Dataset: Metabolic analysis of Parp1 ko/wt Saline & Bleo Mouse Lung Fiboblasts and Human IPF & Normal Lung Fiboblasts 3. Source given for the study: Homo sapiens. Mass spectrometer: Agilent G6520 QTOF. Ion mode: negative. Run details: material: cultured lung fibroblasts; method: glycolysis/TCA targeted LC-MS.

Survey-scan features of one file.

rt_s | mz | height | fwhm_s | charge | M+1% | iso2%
2005 | 174.954 | 7.3e2 | 16 | - | - | -
2005 | 978.969 | 6.7e2 | 15 | - | - | -
2005 | 130.086 | 6.5e2 | 28 | - | - | -
2007 | 274.051 | 1.3e3 | 40 | - | - | -
2007 | 276.050 | 6.2e2 | 29 | - | - | -
2008 | 298.999 | 9.3e2 | 19 | - | - | -
2008 | 173.957 | 6.5e2 | 12 | - | - | -
2009 | 281.246 | 1.4e3 | 13 | - | - | -
2009 | 176.987 | 1.1e3 | 38 | - | - | -
2009 | 177.038 | 9.0e2 | 23 | - | - | -
2010 | 248.042 | 1.6e3 | 61 | - | - | -
2010 | 417.071 | 8.0e2 | 19 | - | - | -
2011 | 1008.013 | 9.2e2 | 12 | - | - | -
2012 | 128.035 | 1.3e3 | 51 | - | - | -
2012 | 223.018 | 7.0e2 | 24 | - | - | -
2012 | 293.176 | 6.7e2 | 62 | - | - | -
2014 | 235.180 | 1.3e3 | 31 | - | - | -
2014 | 417.076 | 8.5e2 | 5 | - | - | -
2016 | 174.990 | 1.0e3 | 28 | - | - | -
2016 | 339.029 | 6.7e2 | 24 | - | - | -
2016 | 250.041 | 6.1e2 | 10 | - | - | -
2016 | 209.066 | 6.0e2 | 8 | - | - | -
2016 | 387.013 | 5.9e2 | 4 | - | - | -
2017 | 274.052 | 1.3e3 | 38 | - | - | -
2018 | 281.247 | 1.3e3 | 27 | 1 | 27 | -
2018 | 978.974 | 8.2e2 | 9 | - | - | -
2018 | 347.013 | 6.1e2 | 10 | - | - | -
2018 | 1036.063 | 5.9e2 | 41 | - | - | -
2020 | 258.918 | 9.6e2 | 12 | - | - | -
2020 | 151.051 | 6.8e2 | 17 | - | - | -
2020 | 325.021 | 6.4e2 | 13 | - | - | -
2022 | 293.180 | 6.4e2 | 21 | - | - | -
2022 | 303.231 | 6.1e2 | 19 | - | - | -
2023 | 183.007 | 6.4e2 | 19 | - | - | -
2024 | 325.011 | 8.2e2 | 12 | - | - | -
2025 | 724.485 | 1.1e3 | 41 | - | - | -
2025 | 693.970 | 1.0e3 | 108 | - | - | -
2025 | 199.169 | 8.7e2 | 13 | - | - | -
2025 | 130.088 | 6.1e2 | 26 | - | - | -
2027 | 265.146 | 6.9e2 | 34 | - | - | -
2027 | 711.475 | 6.5e2 | 69 | - | - | -
2027 | 469.946 | 6.2e2 | 7 | - | - | -
2028 | 112.984 | 6.0e2 | 21 | - | - | -
2030 | 935.962 | 1.5e3 | 3 | - | - | -
2030 | 999.012 | 1.2e3 | 12 | - | - | -
2030 | 603.957 | 1.1e3 | 59 | - | - | -
2030 | 693.975 | 1.1e3 | 20 | - | - | -
2030 | 978.978 | 9.7e2 | 22 | - | - | -
2030 | 305.249 | 9.5e2 | 6 | - | - | -
2030 | 279.231 | 9.3e2 | 10 | - | - | -
2030 | 357.929 | 8.8e2 | 12 | - | - | -
2030 | 593.980 | 8.7e2 | 20 | - | - | -
2030 | 968.995 | 7.8e2 | 14 | - | - | -
2030 | 481.962 | 7.4e2 | 50 | - | - | -
2030 | 262.061 | 7.4e2 | 25 | - | - | -
2030 | 961.004 | 7.3e2 | 6 | - | - | -
2030 | 469.943 | 7.2e2 | 26 | - | - | -
2030 | 1177.233 | 6.9e2 | 9 | - | - | -
2030 | 387.014 | 6.9e2 | 14 | - | - | -
2030 | 242.175 | 6.2e2 | 23 | - | - | -
2031 | 150.933 | 8.6e2 | 43 | - | - | -
2031 | 249.973 | 6.4e2 | 15 | - | - | -
2032 | 345.087 | 9.6e2 | 37 | - | - | -
2032 | 136.932 | 7.6e2 | 22 | - | - | -
2032 | 330.922 | 6.0e2 | 10 | - | - | -
2033 | 176.986 | 8.3e2 | 7 | - | - | -
2034 | 208.071 | 1.6e3 | 82 | - | - | -
2037 | 262.064 | 8.0e2 | 11 | - | - | -
2037 | 725.503 | 7.7e2 | 53 | - | - | -
2037 | 423.090 | 7.3e2 | 24 | - | - | -
2037 | 935.964 | 6.7e2 | 14 | - | - | -
2037 | 286.913 | 6.0e2 | 14 | - | - | -
2038 | 235.182 | 9.9e2 | 13 | - | - | -
2038 | 345.092 | 7.2e2 | 6 | - | - | -
2038 | 723.491 | 6.4e2 | 4 | - | - | -
2038 | 209.069 | 6.2e2 | 45 | - | - | -
2039 | 608.100 | 6.1e2 | 16 | - | - | -
2040 | 325.019 | 7.3e2 | 8 | - | - | -
2040 | 209.932 | 6.0e2 | 11 | - | - | -
2040 | 999.016 | 6.0e2 | 9 | - | - | -
2042 | 154.945 | 1.8e3 | 21 | - | - | -
2042 | 234.003 | 5.9e2 | 10 | - | - | -
2043 | 199.169 | 7.4e2 | 54 | - | - | -
2043 | 174.954 | 7.3e2 | 39 | - | - | -
2043 | 316.062 | 6.2e2 | 17 | - | - | -
2044 | 258.920 | 1.1e3 | 45 | - | - | -
2044 | 325.013 | 7.6e2 | 17 | - | - | -
2044 | 603.955 | 6.2e2 | 15 | - | - | -
2045 | 303.230 | 5.9e2 | 15 | - | - | -
2046 | 299.003 | 1.1e3 | 42 | - | - | -
2046 | 340.995 | 6.8e2 | 15 | - | - | -
2046 | 249.976 | 6.3e2 | 13 | - | - | -
2046 | 117.015 | 6.0e2 | 6 | - | - | -
2047 | 785.975 | 8.1e2 | 7 | - | - | -
2047 | 152.931 | 7.4e2 | 14 | - | - | -
2048 | 724.489 | 7.7e2 | 9 | - | - | -
2049 | 235.178 | 8.4e2 | 6 | - | - | -
2049 | 293.179 | 6.9e2 | 6 | - | - | -
2049 | 286.100 | 6.0e2 | 13 | - | - | -
2049 | 136.933 | 5.9e2 | 19 | - | - | -
2050 | 174.990 | 1.0e3 | 32 | - | - | -
2050 | 271.085 | 7.4e2 | 68 | - | - | -
2050 | 723.484 | 6.7e2 | 27 | - | - | -
2050 | 1005.009 | 6.6e2 | 38 | - | - | -
2050 | 242.173 | 6.0e2 | 23 | - | - | -
2051 | 281.246 | 1.5e3 | 9 | - | - | -
2051 | 305.021 | 7.6e2 | 10 | - | - | -
2053 | 235.182 | 9.9e2 | 9 | - | - | -
2054 | 345.087 | 9.7e2 | 49 | - | - | -
2055 | 325.021 | 7.6e2 | 21 | - | - | -
2056 | 262.062 | 6.7e2 | 14 | - | - | -
2056 | 312.907 | 6.6e2 | 48 | - | - | -
2056 | 305.246 | 6.2e2 | 20 | - | - | -
2057 | 276.051 | 6.4e2 | 30 | - | - | -
2058 | 209.067 | 6.2e2 | 5 | - | - | -
2058 | 225.081 | 6.1e2 | 27 | - | - | -
2059 | 211.065 | 6.3e2 | 34 | - | - | -
2061 | 608.104 | 8.0e2 | 6 | - | - | -
2062 | 693.971 | 1.5e3 | 12 | - | - | -
2062 | 935.965 | 1.4e3 | 11 | - | - | -
2062 | 253.217 | 1.4e3 | 105 | - | - | -
2062 | 151.056 | 1.2e3 | 9 | - | - | -
2062 | 884.003 | 1.1e3 | 60 | - | - | -
2062 | 176.988 | 1.1e3 | 19 | - | - | -
2062 | 305.017 | 1.0e3 | 62 | - | - | -
2062 | 357.929 | 9.9e2 | 7 | - | - | -
2062 | 183.005 | 9.8e2 | 8 | - | - | -
2062 | 999.017 | 9.3e2 | 30 | - | - | -
2062 | 347.010 | 9.1e2 | 46 | - | - | -
2062 | 303.232 | 8.4e2 | 14 | - | - | -
2062 | 858.976 | 6.4e2 | 15 | - | - | -
2062 | 113.020 | 6.3e2 | 17 | - | - | -
2062 | 989.004 | 6.2e2 | 17 | - | - | -
2063 | 387.016 | 6.4e2 | 14 | - | - | -
2067 | 121.035 | 1.3e3 | 13 | - | - | -
2067 | 693.965 | 8.2e2 | 8 | - | - | -
2070 | 724.489 | 7.7e2 | 15 | - | - | -
2070 | 725.510 | 7.2e2 | 9 | - | - | -
2070 | 286.102 | 6.8e2 | 18 | - | - | -
2070 | 969.007 | 6.8e2 | 7 | - | - | -
2071 | 299.006 | 8.2e2 | 11 | - | - | -
2072 | 248.045 | 1.5e3 | 7 | - | - | -
2073 | 142.020 | 6.7e2 | 15 | - | - | -
2073 | 209.070 | 6.6e2 | 21 | - | - | -
2073 | 195.030 | 6.2e2 | 22 | - | - | -
2075 | 136.934 | 8.3e2 | 15 | - | - | -
2075 | 316.062 | 6.3e2 | 27 | - | - | -
2077 | 136.929 | 6.5e2 | 15 | - | - | -
2077 | 325.013 | 6.2e2 | 13 | - | - | -
2077 | 150.933 | 6.2e2 | 10 | - | - | -
2077 | 299.000 | 6.2e2 | 12 | - | - | -
2079 | 340.993 | 7.0e2 | 15 | - | - | -
2079 | 423.091 | 6.7e2 | 16 | - | - | -
2080 | 357.932 | 7.1e2 | 24 | - | - | -
2082 | 449.098 | 7.1e2 | 8 | - | - | -
2082 | 269.250 | 7.1e2 | 8 | - | - | -
2082 | 1006.972 | 5.9e2 | 17 | - | - | -
2084 | 271.157 | 7.1e2 | 7 | - | - | -
2085 | 305.018 | 8.2e2 | 4 | - | - | -
2086 | 274.052 | 1.4e3 | 52 | - | - | -
2087 | 263.055 | 1.2e3 | 12 | - | - | -
2087 | 225.081 | 8.2e2 | 9 | - | - | -
2088 | 347.009 | 7.4e2 | 13 | - | - | -
2088 | 723.493 | 6.1e2 | 12 | - | - | -
2089 | 316.059 | 6.3e2 | 7 | - | - | -
